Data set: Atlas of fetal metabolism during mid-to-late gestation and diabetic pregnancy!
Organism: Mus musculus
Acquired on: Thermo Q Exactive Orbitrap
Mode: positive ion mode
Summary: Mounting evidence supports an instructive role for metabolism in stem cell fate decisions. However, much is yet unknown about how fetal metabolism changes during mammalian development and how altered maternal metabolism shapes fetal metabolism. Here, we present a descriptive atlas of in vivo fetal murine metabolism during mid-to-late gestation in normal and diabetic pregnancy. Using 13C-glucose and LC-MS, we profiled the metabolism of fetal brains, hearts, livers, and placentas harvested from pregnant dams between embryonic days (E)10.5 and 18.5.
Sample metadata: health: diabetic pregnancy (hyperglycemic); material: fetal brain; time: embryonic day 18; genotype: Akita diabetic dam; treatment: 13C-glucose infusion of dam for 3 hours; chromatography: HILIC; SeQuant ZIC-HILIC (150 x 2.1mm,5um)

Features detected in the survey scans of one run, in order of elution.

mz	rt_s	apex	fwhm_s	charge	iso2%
92.0710	782	5.5e3	194	-	-
144.1382	782	5.1e3	67	-	-
239.1485	782	4.6e3	24	-	-
212.0603	785	7.5e4	102	-	-
122.0064	785	5.3e4	225	-	-
212.1309	785	4.7e4	24	-	-
190.1315	785	2.9e4	27	-	-
165.0674	785	2.9e4	223	-	-
274.0564	785	2.2e4	201	-	-
171.0882	785	9.4e3	45	-	-
118.0724	785	8.3e3	105	-	-
202.1438	785	6.9e3	242	-	-
147.1684	785	6.6e3	252	-	-
179.0103	785	6.4e3	205	-	-
167.1065	785	5.8e3	225	-	-
142.9480	789	4.9e4	222	-	-
189.0640	789	1.8e4	20	-	-
144.1130	789	1.5e4	24	-	-
189.1642	789	1.4e4	21	-	-
189.1431	789	1.3e4	17	-	-
290.0340	789	1.1e4	211	-	-
200.1642	789	6.0e3	215	-	-
190.9572	789	5.7e3	205	-	-
181.0308	789	5.3e3	77	-	-
171.1203	789	4.8e3	198	-	-
451.1184	792	5.6e4	21	1	-
473.1009	792	2.3e4	21	-	-
217.9497	792	1.6e4	180	-	-
189.1483	792	8.5e3	225	-	-
137.9802	792	7.9e3	180	-	-
200.1279	792	6.5e3	228	-	-
322.9094	792	6.5e3	127	-	-
201.1233	792	5.2e3	194	-	-
118.0907	792	4.5e3	49	-	-
232.1175	792	4.4e3	174	-	-
201.9726	795	1.7e4	172	-	-
242.9990	795	1.3e4	148	-	-
157.0799	795	6.8e3	144	-	-
284.9875	795	5.9e3	166	-	-
312.9996	799	1.2e4	183	-	-
198.9431	799	5.6e3	116	-	-
142.9385	799	3.9e3	25	-	-
212.1241	802	1.8e4	18	-	-
197.0084	806	2.0e4	176	-	-
257.1492	806	1.3e4	39	-	-
225.0199	806	7.6e3	166	-	-
260.0101	806	6.2e3	134	-	-
356.0050	806	4.2e3	22	-	-
213.0639	806	4.1e3	50	-	-
150.0265	806	4.1e3	81	-	-
193.0946	809	4.9e4	198	1	-
261.1204	809	2.8e4	232	-	-
180.0616	809	1.4e4	176	-	-
277.0944	809	7.6e3	184	-	-
203.0525	813	1.4e4	201	-	-
166.0497	813	4.5e3	89	-	-
335.1568	813	4.4e3	18	-	-
274.1755	813	4.3e3	68	-	-
223.9861	817	1.0e4	187	-	-
195.9740	817	9.4e3	190	-	-
201.1122	820	7.1e3	232	-	-
128.0819	820	3.8e3	36	-	-
274.9308	824	4.8e3	75	-	-
164.1281	824	4.2e3	107	-	-
325.8955	827	8.6e3	22	-	-
366.9100	827	8.2e3	25	-	-
344.9278	827	8.1e3	21	-	-
306.8514	827	8.0e3	25	-	-
325.8841	827	6.0e3	14	-	-
278.8614	827	5.2e3	18	-	-
173.1363	827	4.6e3	28	-	-
214.1799	827	3.6e3	25	-	-
257.9323	831	2.1e5	25	-	-
274.9587	831	6.6e4	28	-	-
262.8877	831	6.0e4	29	-	-
279.9142	831	3.5e4	32	-	-
284.8695	831	3.1e4	25	-	-
360.9054	831	9.2e3	25	-	-
320.9277	831	8.4e3	29	-	-
469.0198	831	6.2e3	18	-	-
300.8432	831	5.8e3	14	-	-
303.9019	831	5.4e3	28	-	-
246.2425	831	4.7e3	53	-	-
212.1755	838	6.2e4	36	-	-
188.9576	838	5.5e3	208	-	-
226.1073	838	3.9e3	82	-	-
104.0593	842	7.1e3	120	-	-
342.2013	842	4.9e3	78	-	-
196.1176	842	4.5e3	64	-	-
170.1287	842	4.2e3	50	-	-
190.1437	842	4.1e3	25	-	-
215.1572	842	3.7e3	36	-	-
213.1231	842	3.7e3	21	-	-
337.8983	845	1.2e5	28	-	-
354.9248	845	8.4e4	28	-	-
359.8801	845	2.9e4	28	-	-
342.8537	845	2.8e4	28	-	-
364.8355	845	2.2e4	28	-	-
400.8954	845	1.8e4	22	-	-
416.8716	845	6.2e3	25	-	-
468.8573	845	5.0e3	14	-	-
286.2008	845	4.0e3	53	-	-
212.0105	849	4.9e4	22	-	-
405.8496	849	9.1e3	22	-	-
386.8172	849	7.0e3	18	-	-
177.0545	849	4.8e3	208	-	-
213.1801	849	4.4e3	25	-	-
118.0907	852	4.5e3	57	-	-
212.0583	860	3.3e4	53	-	-
212.0529	860	1.5e4	110	-	-
280.9832	860	8.1e3	187	-	-
240.1703	860	5.1e3	141	-	-
206.1389	860	4.3e3	14	-	-
223.9796	860	3.9e3	25	-	-
221.0230	863	5.7e3	170	-	-
250.1797	863	4.2e3	36	-	-
157.0857	870	4.8e3	212	-	-
330.2013	870	4.6e3	103	-	-
113.0599	870	4.5e3	110	-	-
213.1322	870	3.8e3	32	-	-
212.0136	873	5.9e4	124	-	-
171.1375	873	1.1e4	252	-	-
403.9370	873	1.0e4	142	-	-
447.3461	873	4.4e3	57	-	-
172.1694	873	4.4e3	53	-	-
143.0701	873	4.2e3	28	-	-
140.9589	873	4.1e3	39	-	-
143.0108	873	4.1e3	21	-	-
497.8867	877	7.4e3	25	-	-
439.8463	877	5.1e3	14	-	-
253.1796	877	4.7e3	57	-	-
175.1077	877	3.5e3	46	-	-
434.8910	881	2.0e4	25	-	-
212.1153	881	1.0e4	155	-	-
417.8643	881	7.2e3	18	-	-
257.9668	881	6.2e3	135	-	-
311.9441	881	6.0e3	135	-	-
328.9773	881	4.7e3	68	-	-
156.9904	884	6.1e3	163	-	-
171.9927	884	5.5e3	28	-	-
375.9365	888	1.4e4	195	-	-
203.9933	888	6.3e3	93	-	-
710.3636	888	5.5e3	25	-	-
91.0544	891	3.5e3	39	-	-
141.0508	895	5.9e4	242	1	14
136.0214	895	3.4e4	18	-	-
304.9362	895	7.9e3	184	-	-
237.0007	895	4.6e3	117	-	-
331.9436	895	4.0e3	57	-	-
173.0167	898	1.4e4	134	-	-
233.9673	898	1.1e4	139	-	-
100.0247	898	5.5e3	181	-	-
155.9816	898	5.5e3	139	-	-
375.9245	898	4.2e3	36	-	-
153.9576	898	3.7e3	57	-	-
257.1529	902	4.7e4	134	1	-
284.1962	902	2.3e4	166	-	-
373.9442	902	9.4e3	142	-	-
432.8864	902	4.9e3	103	-	-
352.9707	902	4.5e3	93	-	-
174.1487	902	4.4e3	103	-	-
181.0308	902	4.3e3	46	-	-
370.9812	906	1.1e4	180	-	-
247.9824	906	1.1e4	170	-	-
437.9242	906	7.8e3	163	-	-
267.9760	906	6.9e3	184	-	-
240.0476	906	6.8e3	138	-	-
235.9774	906	4.4e3	60	-	-
155.9900	906	4.3e3	53	-	-
212.1055	909	3.3e4	91	-	-
274.9933	909	2.2e4	167	-	-
346.9811	909	2.1e4	142	-	-
239.9638	909	1.4e4	198	-	-
212.0757	909	1.1e4	158	-	-
325.9598	909	6.6e3	124	-	-
294.0245	909	6.6e3	100	-	-
260.9972	909	6.5e3	121	-	-
212.9854	909	4.0e3	75	-	-
251.9777	913	1.7e4	170	-	-
240.9976	913	8.8e3	183	-	-
245.0194	913	6.3e3	117	-	-
419.9141	913	5.7e3	92	-	-
223.9798	913	4.9e3	71	-	-
135.0803	913	4.5e3	95	-	-
197.0167	916	5.6e4	156	-	-
351.9365	916	2.4e4	167	-	-
212.0810	916	1.6e4	112	-	-
96.9577	916	1.4e4	222	-	-
277.9569	916	8.9e3	177	-	-
256.9830	916	8.0e3	177	-	-
136.9461	916	7.7e3	201	-	-
124.0039	916	7.2e3	212	-	-
453.9021	916	6.9e3	135	-	-
275.9775	916	5.3e3	146	-	-
321.9123	916	3.3e3	25	-	-
250.9937	920	2.7e4	160	-	-
300.9223	920	8.4e3	124	-	-
259.9622	920	5.5e3	103	-	-
212.1774	924	5.5e4	63	-	-
212.1296	924	5.3e4	32	-	-
